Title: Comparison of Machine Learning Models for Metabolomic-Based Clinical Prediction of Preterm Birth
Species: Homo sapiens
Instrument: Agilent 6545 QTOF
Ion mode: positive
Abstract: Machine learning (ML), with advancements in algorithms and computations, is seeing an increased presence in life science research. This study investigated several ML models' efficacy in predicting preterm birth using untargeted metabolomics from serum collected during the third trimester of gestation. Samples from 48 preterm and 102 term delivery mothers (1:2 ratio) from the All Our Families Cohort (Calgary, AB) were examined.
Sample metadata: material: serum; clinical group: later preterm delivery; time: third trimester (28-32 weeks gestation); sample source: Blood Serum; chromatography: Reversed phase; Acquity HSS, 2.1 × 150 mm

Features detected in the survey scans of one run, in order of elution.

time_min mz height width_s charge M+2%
12.28 311.150 1.6e3 5 1 39
12.28 535.395 1.3e3 3 1 -
12.28 379.137 6.1e2 4 - -
12.28 481.347 6.1e2 2 - -
12.28 92.503 5.3e2 14 - -
12.29 111.020 6.7e2 31 - -
12.32 467.274 9.9e2 5 1 -
12.33 520.580 6.1e2 11 - -
12.34 114.956 6.9e2 5 - -
12.35 809.500 1.1e3 3 1 -
12.36 123.091 1.2e3 253 - -
12.36 515.368 7.5e2 5 - -
12.37 487.337 9.3e2 5 1 -
12.37 365.159 7.6e2 5 - -
12.37 513.353 7.2e2 4 - -
12.37 451.301 5.2e2 2 - -
12.37 305.246 3.4e3 4 1 -
12.37 429.153 1.0e3 6 - -
12.37 511.335 5.7e2 4 - -
12.38 349.209 1.7e3 3 - -
12.38 557.378 9.4e2 4 - -
12.38 485.321 8.7e2 4 - -
12.38 417.197 7.7e2 4 - -
12.38 541.384 5.8e2 4 - -
12.38 539.368 5.5e2 4 - -
12.38 535.395 2.2e3 5 - -
12.38 140.068 1.4e3 3 - -
12.38 508.579 5.4e2 8 - -
12.42 558.471 5.1e2 5 - -
12.42 85.941 5.1e2 21 - -
12.43 576.330 5.1e2 5 - -
12.44 98.961 2.6e3 13 - -
12.44 143.959 2.4e3 6 - -
12.44 145.954 1.1e3 7 - -
12.44 139.987 8.8e2 6 - -
12.44 381.203 8.4e2 5 - -
12.44 126.967 6.1e2 5 - -
12.44 282.278 5.4e2 3 - -
12.45 99.969 1.2e3 6 - -
12.45 100.956 9.7e2 6 - -
